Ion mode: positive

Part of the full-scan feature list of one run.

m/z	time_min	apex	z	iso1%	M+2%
158.001	7.09	2.8e1	-	-	-
111.983	7.09	2.5e1	-	-	-
145.931	7.11	1.4e1	-	-	-
111.522	7.11	9.1e0	-	-	-
127.967	7.11	9.1e0	-	-	-
346.263	7.12	1.3e1	-	-	-
713.211	7.13	1.3e1	-	-	-
137.978	7.13	6.3e0	-	-	-
330.080	7.14	1.3e1	-	-	-
645.300	7.14	1.2e1	-	-	-
277.214	7.14	1.1e1	-	-	-
135.114	7.15	1.1e1	-	-	-
382.155	7.15	1.4e1	-	-	-
100.506	7.16	1.4e1	-	-	-
1091.526	7.17	6.1e0	-	-	-
100.010	7.17	5.9e0	-	-	-
360.278	7.18	3.3e1	1	39	-
117.958	7.18	1.1e1	-	-	-
328.244	7.18	1.0e1	-	-	-
145.927	7.18	1.0e1	-	-	-
352.232	7.19	3.1e1	-	-	-
112.958	7.19	1.9e1	-	-	-
159.115	7.19	1.8e1	-	-	-
424.160	7.19	1.4e1	-	-	-
241.883	7.20	1.8e1	-	-	-
283.115	7.20	1.1e1	-	-	-
223.137	7.20	7.1e0	-	-	-
187.972	7.20	6.1e0	-	-	-
307.091	7.20	4.6e1	-	-	-
149.135	7.20	4.2e1	-	-	-
135.117	7.20	1.4e1	-	-	-
113.014	7.20	8.1e0	-	-	-
487.351	7.20	7.2e0	-	-	-
213.148	7.21	2.2e1	-	-	-
368.197	7.22	5.4e0	-	-	-
112.514	7.23	9.1e0	-	-	-
159.967	7.26	1.4e1	-	-	-
165.984	7.26	7.1e0	-	-	-
155.989	7.26	6.1e0	-	-	-
100.508	7.27	1.7e1	-	-	-
497.153	7.27	1.2e1	-	-	-
117.946	7.27	1.2e1	-	-	-
114.969	7.27	1.1e1	-	-	-
208.943	7.27	6.4e0	-	-	-
115.964	7.29	1.5e1	-	-	-
176.979	7.30	5.2e0	-	-	-
143.962	7.31	1.2e1	-	-	-
139.025	7.31	8.7e0	-	-	-
171.994	7.32	1.8e1	-	-	-
241.890	7.32	1.3e1	-	-	-
528.156	7.33	3.0e1	-	-	-
184.983	7.33	1.5e1	-	-	-
137.979	7.33	1.0e1	-	-	-
659.119	7.33	6.1e0	-	-	-
139.990	7.35	2.1e1	-	-	-
149.953	7.35	8.8e0	-	-	-
111.516	7.35	7.7e0	-	-	-
140.991	7.36	9.1e0	-	-	-
110.018	7.37	3.4e1	-	-	-
176.974	7.37	7.1e0	-	-	-
158.005	7.38	2.7e1	-	-	-
112.512	7.38	8.1e0	-	-	-
111.986	7.39	3.5e1	-	-	-
101.070	7.40	6.8e0	-	-	-
143.969	7.41	1.1e1	-	-	-
113.013	7.42	6.1e0	-	-	-
154.995	7.42	1.9e1	-	-	-
139.995	7.42	1.4e1	-	-	-
117.935	7.42	1.1e1	-	-	-
140.954	7.42	8.1e0	-	-	-
130.009	7.44	1.4e1	-	-	-
102.018	7.44	1.3e1	-	-	-
112.017	7.45	4.2e1	-	-	-
171.991	7.46	1.7e1	-	-	-
125.967	7.46	7.1e0	-	-	-
143.034	7.46	5.1e0	-	-	-
115.969	7.48	2.0e1	-	-	-
100.511	7.48	1.6e1	-	-	-
258.886	7.48	9.4e0	-	-	-
303.883	7.48	8.1e0	-	-	-
100.508	7.48	1.9e1	-	-	-
126.952	7.48	7.7e0	-	-	-
143.963	7.49	1.3e1	-	-	-
111.520	7.52	1.3e1	-	-	-
139.985	7.53	1.8e1	-	-	-
161.131	7.53	6.1e0	-	-	-
367.156	7.53	2.6e1	-	-	-
278.218	7.53	2.0e1	-	-	-
177.132	7.54	2.5e1	-	-	-
117.962	7.54	6.4e0	-	-	-
717.413	7.55	1.8e1	-	-	-
386.178	7.55	1.6e1	-	-	-
145.937	7.55	1.5e1	-	-	-
111.983	7.57	2.6e1	-	-	-
159.117	7.57	1.8e1	-	-	-
165.128	7.58	2.4e1	-	-	-
147.118	7.59	2.1e1	-	-	-
615.301	7.59	7.1e0	-	-	-
138.971	7.59	6.1e0	-	-	-
141.961	7.60	4.4e1	-	-	-
267.070	7.60	2.3e1	-	-	-
115.967	7.60	2.2e1	-	-	-
716.398	7.60	1.6e1	-	-	-
159.964	7.60	1.6e1	-	-	-
112.955	7.61	1.1e1	-	-	-
177.130	7.62	2.6e1	-	-	-
130.008	7.62	1.5e1	-	-	-
141.965	7.63	4.2e1	-	-	-
196.140	7.63	1.8e1	-	-	-
139.991	7.63	1.5e1	-	-	-
268.077	7.63	1.4e1	-	-	-
496.216	7.63	1.0e1	-	-	-
268.082	7.64	2.7e1	-	-	-
387.166	7.64	3.8e1	-	-	-
133.103	7.64	2.9e1	-	-	-
376.309	7.64	2.0e1	-	-	-
121.103	7.64	1.0e1	-	-	-
362.291	7.65	2.8e1	-	-	-
135.119	7.65	2.1e1	-	-	-
718.405	7.66	2.0e1	-	-	-
367.151	7.66	1.5e1	-	-	-
125.096	7.66	6.1e0	-	-	-
127.967	7.67	6.1e0	-	-	-
109.104	7.68	6.1e0	-	-	-
141.960	7.70	4.2e1	-	-	-
154.990	7.71	2.2e1	-	-	-
139.984	7.71	1.8e1	-	-	-
159.966	7.71	1.3e1	-	-	-
165.132	7.71	6.1e0	-	-	-
115.967	7.72	1.8e1	-	-	-
156.971	7.72	1.7e1	-	-	-
309.108	7.72	1.1e1	-	-	-
158.005	7.73	2.4e1	-	-	-
130.005	7.75	1.4e1	-	-	-
105.068	7.75	1.0e1	-	-	-
452.228	7.75	8.1e0	-	-	-
453.277	7.76	1.9e1	-	-	-
121.100	7.76	1.0e1	-	-	-
149.953	7.76	7.1e0	-	-	-
119.086	7.77	2.2e1	-	-	-
102.012	7.77	1.2e1	-	-	-
142.962	7.77	5.1e0	-	-	-
117.963	7.78	1.4e1	-	-	-
184.986	7.78	1.2e1	-	-	-
167.138	7.78	9.1e0	-	-	-
110.019	7.80	2.8e1	-	-	-
199.994	7.80	9.1e0	-	-	-
111.984	7.81	2.7e1	-	-	-
154.990	7.81	2.2e1	-	-	-
139.987	7.81	2.1e1	-	-	-
165.983	7.82	8.1e0	-	-	-
143.964	7.83	1.7e1	-	-	-
102.010	7.84	1.1e1	-	-	-
139.991	7.85	2.2e1	-	-	-
130.008	7.85	1.9e1	-	-	-
100.510	7.86	2.0e1	-	-	-
680.280	7.86	1.3e1	-	-	-
111.516	7.86	1.0e1	-	-	-
171.997	7.88	2.3e1	-	-	-
110.018	7.89	2.9e1	-	-	-
531.284	7.89	2.6e1	-	-	-
169.979	7.89	2.1e1	-	-	-
241.885	7.89	1.6e1	-	-	-
141.003	7.89	9.1e0	-	-	-
145.927	7.90	1.1e1	-	-	-
111.986	7.91	2.9e1	-	-	-
607.298	7.91	1.7e1	-	-	-
111.522	7.91	1.5e1	-	-	-
102.018	7.91	1.5e1	-	-	-
565.305	7.91	6.1e0	-	-	-
532.288	7.92	1.3e1	-	-	-
176.979	7.92	6.1e0	-	-	-
257.231	7.94	2.5e1	-	-	-
171.993	7.94	1.9e1	-	-	-
158.004	7.95	3.1e1	-	-	-
184.983	7.95	1.4e1	-	-	-
131.974	7.95	7.1e0	-	-	-
257.225	7.96	2.8e1	-	-	-
153.979	7.96	7.9e0	-	-	-
609.299	7.96	6.1e0	-	-	-
115.967	7.97	2.4e1	-	-	-
112.963	7.97	1.4e1	-	-	-
141.961	7.97	4.2e1	-	-	-
283.241	7.98	2.5e1	1	24	-
513.290	7.98	1.4e1	-	-	-
156.967	7.99	1.6e1	-	-	-
159.966	7.99	1.5e1	-	-	-
117.936	7.99	1.2e1	-	-	-
100.510	8.01	2.2e1	-	-	-
568.322	8.01	2.2e1	-	-	-
505.277	8.01	1.6e1	-	-	-
531.297	8.02	3.4e1	-	-	-
125.960	8.02	8.1e0	-	-	-
199.987	8.02	8.1e0	-	-	-
137.992	8.02	7.6e0	-	-	-
154.994	8.03	2.5e1	-	-	-
115.965	8.03	1.9e1	-	-	-
637.231	8.03	9.1e0	-	-	-
608.316	8.03	9.1e0	-	-	-
145.956	8.03	7.1e0	-	-	-
